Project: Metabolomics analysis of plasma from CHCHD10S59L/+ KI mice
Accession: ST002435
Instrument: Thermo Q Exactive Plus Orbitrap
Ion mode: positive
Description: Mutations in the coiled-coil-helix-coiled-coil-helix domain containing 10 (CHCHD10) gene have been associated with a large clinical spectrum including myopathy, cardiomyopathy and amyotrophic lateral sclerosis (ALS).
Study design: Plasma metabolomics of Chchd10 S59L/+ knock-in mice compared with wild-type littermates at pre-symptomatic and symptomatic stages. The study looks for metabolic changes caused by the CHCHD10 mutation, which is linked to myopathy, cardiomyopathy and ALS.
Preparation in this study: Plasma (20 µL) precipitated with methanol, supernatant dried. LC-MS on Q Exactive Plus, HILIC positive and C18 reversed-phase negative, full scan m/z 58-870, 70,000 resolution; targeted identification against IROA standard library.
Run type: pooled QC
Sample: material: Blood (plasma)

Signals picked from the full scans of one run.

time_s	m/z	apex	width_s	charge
78	158.154	1.0e6	4	-
78	403.176	8.6e5	5	-
78	556.444	8.0e5	3	-
78	325.201	6.6e5	2	-
78	348.254	6.6e5	2	-
78	247.133	6.4e5	3	-
78	480.427	5.8e5	2	-
78	354.301	1.9e6	2	-
78	332.221	1.3e6	5	-
78	362.167	1.0e6	2	-
78	236.084	9.7e5	5	-
78	347.186	9.7e5	6	-
78	324.254	9.2e5	5	-
78	235.170	6.9e5	4	-
78	639.496	6.7e5	2	-
78	283.203	4.7e5	1	-
78	280.228	2.8e6	3	-
78	223.170	2.3e6	3	-
78	433.380	2.0e6	3	1
78	151.148	1.6e6	9	-
78	258.207	1.4e6	3	-
78	217.155	1.3e6	2	-
78	271.155	8.4e5	2	-
78	238.217	6.8e5	3	-
78	222.186	6.7e5	2	-
78	456.224	6.1e5	4	-
78	352.249	5.2e5	2	-
78	353.233	4.9e5	3	-
79	259.206	2.8e6	3	-
79	251.139	2.6e6	2	-
79	284.223	2.1e6	4	-
79	146.981	1.5e6	3	-
79	274.181	1.5e6	3	-
79	272.222	1.5e6	2	-
79	205.159	1.1e6	4	-
79	340.249	9.0e5	4	-
79	252.233	8.3e5	3	-
79	440.229	8.0e5	5	-
79	256.119	7.7e5	2	-
79	249.149	6.5e5	3	-
79	133.065	4.9e5	2	-
79	149.060	4.9e5	2	-
79	355.296	2.9e6	4	1
79	425.411	2.6e6	2	1
79	357.312	2.4e6	3	1
79	285.124	2.3e6	3	-
79	344.244	2.2e6	4	1
79	324.135	1.8e6	2	-
79	342.229	1.3e6	5	-
79	207.123	1.3e6	2	-
79	249.222	1.2e6	5	-
79	359.328	1.2e6	3	-
79	623.501	1.1e6	3	-
79	224.092	1.1e6	3	-
79	267.160	8.6e5	5	-
79	225.113	8.2e5	2	-
79	716.570	7.9e5	2	-
79	252.196	7.1e5	3	-
79	313.192	6.7e5	2	-
79	423.396	6.1e5	2	-
79	196.170	3.0e6	6	-
79	347.223	2.1e6	3	-
79	237.124	2.0e6	2	-
79	390.222	1.9e6	3	-
79	296.223	1.8e6	2	-
79	421.354	1.7e6	2	-
79	266.212	1.5e6	4	-
79	247.206	1.2e6	4	-
79	421.380	1.1e6	3	-
79	511.412	1.1e6	2	-
79	169.086	1.0e6	4	-
79	274.217	1.0e6	4	-
79	336.253	1.0e6	5	-
79	302.176	9.6e5	2	-
79	343.166	8.5e5	3	-
79	280.092	7.5e5	2	-
79	338.233	6.9e5	3	-
79	267.196	6.2e5	3	-
79	355.212	5.4e5	2	-
80	278.095	2.5e6	2	-
80	452.396	2.4e6	3	1
80	222.069	8.3e5	3	-
80	178.100	7.0e5	2	-
80	325.221	6.9e5	4	-
80	192.139	6.9e5	4	-
80	243.088	6.2e5	2	-
80	205.123	6.1e5	2	-
80	186.113	6.0e5	2	-
80	219.138	5.7e5	2	-
80	239.128	5.5e5	2	-
80	101.060	4.9e5	3	-
80	242.176	2.5e6	3	-
80	254.176	1.5e6	3	-
80	185.165	1.4e6	3	-
80	255.252	1.2e6	6	-
80	336.173	1.2e6	1	-
80	407.174	1.1e6	2	-
80	690.554	1.0e6	2	-
80	252.160	8.0e5	6	-
80	249.186	7.7e5	2	-
80	309.218	7.7e5	2	-
80	223.989	7.5e5	5	-
80	194.154	6.9e5	3	-
80	231.211	6.5e5	3	-
80	235.133	5.7e5	2	-
80	421.187	4.7e5	2	-
80	334.236	1.7e6	4	-
80	540.235	1.4e6	3	-
80	227.139	1.4e6	2	-
80	290.176	1.3e6	2	-
80	166.087	1.1e6	7	-
80	552.485	1.1e6	2	-
80	407.338	1.1e6	2	-
80	279.171	9.3e5	3	-
80	700.574	7.1e5	1	-
80	340.213	7.0e5	4	-
80	221.118	7.0e5	2	-
80	145.076	5.3e5	1	-
80	306.207	3.0e6	4	1
80	208.170	2.0e6	2	-
80	305.187	1.6e6	3	-
80	139.988	1.4e6	2	-
80	201.106	1.3e6	2	-
80	201.149	1.1e6	2	-
80	224.165	1.0e6	3	-
80	177.047	1.0e6	2	-
80	233.075	9.2e5	1	-
80	238.181	8.9e5	3	-
80	282.207	8.4e5	4	-
80	295.203	8.1e5	2	-
80	298.165	7.4e5	4	-
80	266.176	7.2e5	3	-
80	251.176	6.9e5	2	-
80	157.123	6.4e5	2	-
80	516.390	6.3e5	2	-
80	358.223	5.7e5	2	-
80	263.129	5.1e5	3	-
81	268.074	2.3e6	2	-
81	499.375	2.1e6	2	1
81	137.133	1.9e6	3	-
81	177.128	1.9e6	8	-
81	159.117	1.9e6	6	-
81	357.174	1.5e6	2	-
81	222.150	1.2e6	2	-
81	185.118	1.2e6	5	-
81	453.407	1.0e6	2	-
81	264.160	8.2e5	2	-
81	524.453	8.1e5	1	-
81	95.050	7.7e5	8	-
81	223.133	7.5e5	2	-
81	201.160	7.1e5	2	-
81	256.155	6.7e5	5	-
81	562.327	6.6e5	1	-
81	197.118	6.6e5	3	-
81	270.071	6.5e5	1	-
81	298.202	6.4e5	3	-
81	215.165	5.9e5	2	-
81	280.155	5.8e5	1	-
81	306.171	5.3e5	2	-
81	81.034	4.6e5	1	-
81	300.218	4.1e5	2	-
81	138.128	2.8e6	2	-
81	256.191	2.8e6	3	-
81	183.150	2.2e6	2	-
81	230.176	1.8e6	3	-
81	231.106	1.6e6	2	-
81	179.107	1.4e6	5	-
81	467.386	1.3e6	4	-
81	288.254	1.2e6	1	-
81	379.179	1.1e6	3	-
81	184.986	1.1e6	4	-
81	451.391	9.9e5	3	-
81	240.160	9.0e5	3	-
81	227.128	8.1e5	3	-
81	113.964	7.7e5	3	-
81	136.076	7.4e5	2	-
81	166.123	7.1e5	2	-
81	166.159	6.1e5	1	-
81	176.107	5.6e5	2	-
81	586.379	5.2e5	1	-
81	286.166	5.1e5	1	-
81	145.101	2.9e6	3	-
81	151.112	2.7e6	9	-
81	209.118	2.4e6	3	-
81	214.144	1.9e6	9	-
81	141.959	1.7e6	4	-
81	180.139	1.6e6	2	-
81	211.133	1.2e6	4	-
81	187.133	1.2e6	3	-
81	353.317	1.1e6	2	-
81	173.097	9.0e5	1	-
81	162.076	7.0e5	4	-
81	74.097	6.4e5	6	-
81	251.201	5.7e5	1	-
81	177.091	5.2e5	3	-
81	131.090	4.9e5	2	-
81	437.375	2.7e6	2	-
81	168.139	2.6e6	2	-
81	258.171	2.2e6	2	-
81	85.066	2.2e6	4	-
81	301.119	2.0e6	3	-
81	496.422	1.8e6	2	-
81	164.144	1.4e6	2	-
81	203.128	1.4e6	2	-
81	465.370	1.2e6	3	-
81	199.133	1.0e6	2	-
81	229.144	9.4e5	5	-
81	271.202	7.3e5	1	-
81	435.359	6.6e5	3	-
81	282.171	5.9e5	2	-
81	242.139	5.9e5	3	-
82	191.107	1.9e6	3	-
82	151.097	7.6e5	2	-
82	425.375	2.3e6	2	1
82	409.344	1.1e6	3	-
82	169.134	6.5e5	1	-
82	224.186	8.9e5	2	-
82	71.050	2.6e6	3	-
82	361.140	1.6e6	2	-
82	724.534	1.4e6	3	-
82	80.050	1.2e6	2	-
82	330.247	1.2e6	3	-
82	132.081	9.6e5	3	-
82	73.066	9.4e5	3	-
82	322.250	8.5e5	3	-
82	649.144	8.1e5	3	-
82	454.374	7.9e5	2	-
82	790.573	7.9e5	3	-
82	596.510	7.9e5	2	-
82	238.144	7.7e5	3	-
82	684.564	6.9e5	2	-
83	468.391	3.0e6	3	-
83	512.417	2.9e6	2	1
83	295.239	2.5e6	4	1
83	115.055	2.3e6	2	-
83	216.196	2.0e6	2	-
83	584.475	1.6e6	2	-
83	739.539	1.6e6	2	2
83	212.092	1.5e6	2	-
83	383.291	1.4e6	2	-
83	571.754	1.4e6	3	3
83	769.062	1.3e6	2	-
83	695.513	1.3e6	3	1
83	65.039	1.1e6	2	-
83	605.777	1.1e6	2	-
83	245.191	1.1e6	3	-
83	367.271	1.0e6	3	-
83	463.355	9.6e5	5	-
83	634.802	9.3e5	2	-
83	747.549	8.6e5	2	-
83	72.045	8.5e5	3	-
83	140.107	8.5e5	4	-
83	761.552	8.5e5	3	-
83	224.129	8.3e5	5	-
83	702.518	8.2e5	3	-
83	379.260	7.9e5	3	-
83	552.741	7.4e5	2	-
83	731.541	7.3e5	3	-
83	480.279	7.2e5	3	-
83	812.098	6.5e5	2	-
83	178.123	6.4e5	1	-
83	106.074	6.3e5	5	-
83	367.260	2.9e6	2	1
83	556.443	2.8e6	2	1
83	330.265	2.8e6	4	-
83	570.459	2.7e6	2	1
83	369.276	2.6e6	3	1
83	251.186	2.4e6	3	-
83	426.323	2.2e6	2	-
83	634.453	2.2e6	2	1
83	397.308	2.2e6	2	-
83	307.239	2.0e6	3	-
83	410.268	2.0e6	2	-
83	283.239	1.9e6	2	-
83	615.457	1.8e6	3	-
83	171.115	1.8e6	3	-
83	600.469	1.8e6	2	-
83	746.546	1.6e6	3	2
83	614.485	1.6e6	2	-
83	557.414	1.6e6	2	-
83	782.577	1.4e6	2	2
83	481.365	1.4e6	3	-
83	379.297	1.2e6	2	-
83	259.170	1.2e6	2	-
83	285.255	1.2e6	2	-
83	629.796	1.1e6	3	3
83	373.275	1.1e6	2	-
83	498.290	1.1e6	2	-
83	278.212	1.1e6	2	-
83	429.169	1.1e6	2	-
83	610.449	1.0e6	2	-
83	157.134	9.7e5	2	-
83	108.081	9.1e5	3	-
83	106.066	8.8e5	3	-
83	384.296	8.4e5	2	-
83	576.427	8.4e5	4	-
83	151.087	8.2e5	1	-
83	296.223	8.1e5	1	-
83	359.255	8.0e5	2	-
83	136.112	8.0e5	13	-
83	467.349	7.8e5	3	-
83	356.255	7.2e5	3	-
83	369.239	7.1e5	2	-
83	630.964	6.7e5	1	-
83	129.070	6.1e5	6	-
83	516.300	2.6e6	2	1
83	280.228	2.6e6	2	-
83	496.274	2.6e6	3	1
83	100.113	2.5e6	3	-
83	255.175	2.5e6	2	-
83	322.202	2.4e6	3	1
83	753.555	2.3e6	1	2
83	717.526	2.1e6	2	2
83	775.568	2.0e6	2	2
83	453.370	1.8e6	5	-
83	517.332	1.7e6	2	-
83	601.441	1.6e6	2	-
83	515.316	1.6e6	2	-
83	264.233	1.5e6	2	-
83	608.449	1.4e6	3	-
83	637.470	1.3e6	3	2
83	400.154	1.2e6	2	-
83	442.339	1.2e6	2	-
83	678.480	1.2e6	2	-
83	797.581	1.2e6	2	2
83	561.751	1.2e6	4	3
83	438.299	1.2e6	2	-
83	586.434	1.1e6	2	-
83	540.448	1.0e6	3	-
83	328.268	1.0e6	2	-
83	431.170	9.8e5	2	-
83	357.276	9.5e5	3	-
83	615.121	9.2e5	2	-
83	393.240	9.1e5	2	-
83	819.593	9.1e5	3	-
83	83.050	8.4e5	5	-
83	791.074	7.2e5	3	-
83	479.350	6.9e5	2	-
84	355.260	3.0e6	3	-
84	327.265	2.6e6	3	-
84	276.197	2.6e6	2	-
84	159.102	2.2e6	3	-
84	659.483	2.0e6	3	2
84	575.505	2.0e6	2	1
84	546.311	2.0e6	2	-
84	397.271	1.9e6	2	1
84	804.590	1.8e6	3	2
84	596.108	1.8e6	1	-
84	768.560	1.7e6	2	1
84	395.292	1.6e6	2	-
84	696.014	1.4e6	2	2
84	189.113	1.3e6	3	-
84	434.268	1.3e6	2	-
84	205.042	1.3e6	2	-
84	248.202	1.2e6	2	-
84	113.097	1.2e6	3	-
84	161.096	1.1e6	6	-
84	725.036	1.1e6	3	-
84	644.475	1.1e6	3	2
84	710.517	1.1e6	2	2
84	564.321	1.0e6	1	-
84	658.511	9.6e5	2	-
84	238.064	9.5e5	5	-
84	323.197	7.8e5	2	-
84	383.255	6.8e5	3	-
84	599.505	2.6e6	2	1
84	482.295	2.5e6	3	1
84	603.537	2.3e6	2	1
84	591.102	1.7e6	2	-
84	319.203	1.7e6	2	-
84	688.504	1.3e6	3	2
84	673.500	1.2e6	2	2
84	576.761	1.2e6	3	-
84	625.521	1.2e6	2	-
84	601.520	1.2e6	2	-
84	494.360	9.6e5	3	-
84	247.206	7.9e5	2	-
84	485.291	6.6e5	2	-
84	295.212	1.4e6	4	-
84	666.491	1.4e6	3	2
84	283.075	1.2e6	3	-
84	227.176	1.1e6	5	-
84	277.181	1.1e6	3	-
84	314.253	9.0e5	2	-
84	258.186	7.8e5	2	-
84	250.217	7.1e5	2	-
84	337.249	1.4e6	3	-
84	299.234	1.2e6	3	-
84	225.050	1.1e6	2	-
84	110.097	9.9e5	5	-
84	337.213	8.4e5	4	-
84	185.118	7.2e5	5	-
84	265.253	7.0e5	3	-
84	492.344	5.8e5	3	-
84	182.118	5.6e5	3	-
85	815.579	2.5e6	2	1
85	127.076	1.0e6	7	-
85	193.144	8.8e5	5	-
85	829.557	4.2e5	2	-
85	128.107	1.6e6	12	-
